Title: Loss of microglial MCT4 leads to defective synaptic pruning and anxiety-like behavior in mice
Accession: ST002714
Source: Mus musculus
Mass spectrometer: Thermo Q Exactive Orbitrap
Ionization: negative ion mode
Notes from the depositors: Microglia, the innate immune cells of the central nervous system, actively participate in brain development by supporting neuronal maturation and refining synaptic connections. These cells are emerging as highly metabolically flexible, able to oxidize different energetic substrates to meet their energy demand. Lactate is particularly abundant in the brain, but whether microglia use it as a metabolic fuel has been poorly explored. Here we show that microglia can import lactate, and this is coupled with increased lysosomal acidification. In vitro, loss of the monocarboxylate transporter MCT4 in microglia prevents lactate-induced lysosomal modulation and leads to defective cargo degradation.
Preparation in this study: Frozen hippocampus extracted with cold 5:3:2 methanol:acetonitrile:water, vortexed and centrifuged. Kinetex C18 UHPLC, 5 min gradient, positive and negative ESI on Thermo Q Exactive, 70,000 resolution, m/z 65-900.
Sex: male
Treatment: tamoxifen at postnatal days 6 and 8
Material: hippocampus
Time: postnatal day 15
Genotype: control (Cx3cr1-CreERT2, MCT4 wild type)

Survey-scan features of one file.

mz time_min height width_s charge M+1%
262.927 4.21 4.8e3 8 - -
282.957 4.21 4.8e3 5 - -
256.926 4.21 4.8e3 4 - -
268.924 4.21 4.5e3 3 - -
242.955 4.21 3.0e3 7 - -
166.993 4.22 5.3e4 8 - -
152.977 4.22 3.1e4 7 - -
228.931 4.22 1.9e4 6 - -
209.003 4.22 1.9e4 7 - -
194.988 4.22 1.5e4 6 - -
164.963 4.22 1.2e4 12 - -
122.966 4.22 1.2e4 11 - -
118.941 4.22 1.1e4 13 - -
206.897 4.22 1.0e4 7 - -
116.932 4.22 9.9e3 14 - -
116.971 4.22 7.6e3 13 - -
260.975 4.22 7.0e3 7 - -
258.986 4.22 6.7e3 5 - -
200.910 4.22 6.4e3 8 - -
222.926 4.22 4.6e3 6 - -
155.007 4.22 4.2e3 3 - -
183.875 4.22 3.8e3 8 - -
264.916 4.22 3.4e3 4 - -
220.944 4.22 3.1e3 4 - -
190.954 4.23 2.9e4 7 - -
178.902 4.23 1.7e4 8 - -
182.988 4.23 1.6e4 21 - -
142.995 4.23 1.6e4 11 - -
200.944 4.23 1.2e4 17 - -
150.961 4.23 8.7e3 6 - -
270.942 4.23 8.0e3 7 - -
158.943 4.23 7.2e3 11 - -
182.874 4.23 6.8e3 13 - -
198.931 4.23 6.0e3 8 - -
180.951 4.23 5.6e3 15 - -
255.960 4.23 4.9e3 9 - -
138.997 4.23 4.9e3 12 - -
196.935 4.23 4.6e3 21 - -
234.932 4.23 4.5e3 5 - -
154.011 4.23 4.4e3 9 - -
322.948 4.23 4.3e3 4 - -
157.920 4.23 4.2e3 9 - -
151.061 4.23 4.2e3 6 - -
300.912 4.23 4.1e3 26 - -
244.896 4.23 3.7e3 4 - -
204.970 4.24 3.3e4 7 - -
168.027 4.24 1.0e4 14 - -
369.021 4.24 1.0e4 11 - -
163.966 4.24 9.6e3 16 - -
177.982 4.24 8.6e3 13 - -
244.971 4.24 8.4e3 8 - -
256.854 4.24 7.6e3 12 - -
260.852 4.24 7.0e3 19 - -
256.957 4.24 5.8e3 13 - -
242.941 4.24 5.2e3 11 - -
230.955 4.24 5.1e3 9 - -
186.938 4.24 4.7e3 8 - -
144.110 4.24 4.0e3 4 - -
149.059 4.24 3.8e3 8 - -
176.928 4.24 3.6e3 21 - -
192.957 4.24 3.3e3 5 - -
80.010 4.24 3.0e3 5 - -
240.945 4.24 2.3e4 21 - -
196.928 4.24 1.3e4 17 - -
184.874 4.24 8.4e3 15 - -
248.996 4.24 5.3e3 5 - -
178.933 4.24 4.0e3 7 - -
101.979 4.24 3.3e3 7 - -
99.018 4.25 7.3e4 12 - -
258.852 4.27 4.6e3 18 - -
87.027 4.27 4.4e3 11 - -
233.978 4.27 3.6e3 6 - -
80.024 4.27 3.5e3 17 - -
259.853 4.28 5.9e3 17 - -
154.995 4.28 4.0e3 5 - -
139.039 4.28 3.6e3 8 - -
153.066 4.28 3.3e3 12 - -
162.887 4.29 1.1e4 6 - -
262.852 4.29 9.9e3 21 - -
116.923 4.29 9.6e3 3 - -
107.037 4.29 3.7e3 4 - -
261.853 4.30 5.1e3 20 - -
134.071 4.30 5.1e3 17 - -
146.071 4.30 4.1e3 8 - -
142.061 4.30 4.0e3 19 - -
311.013 4.30 3.0e3 4 - -
233.924 4.31 3.9e3 34 - -
272.860 4.31 3.6e3 5 - -
135.030 4.32 8.7e3 7 - -
337.796 4.32 5.1e3 22 - -
160.060 4.32 5.1e3 4 - -
161.912 4.32 4.0e3 33 - -
353.856 4.32 3.1e3 4 - -
200.985 4.32 3.0e3 7 - -
92.024 4.33 9.3e4 22 - -
75.007 4.33 7.6e4 13 - -
95.023 4.33 5.1e4 19 - -
131.045 4.33 5.2e3 5 - -
180.874 4.33 4.3e3 3 - -
264.854 4.33 4.2e3 18 - -
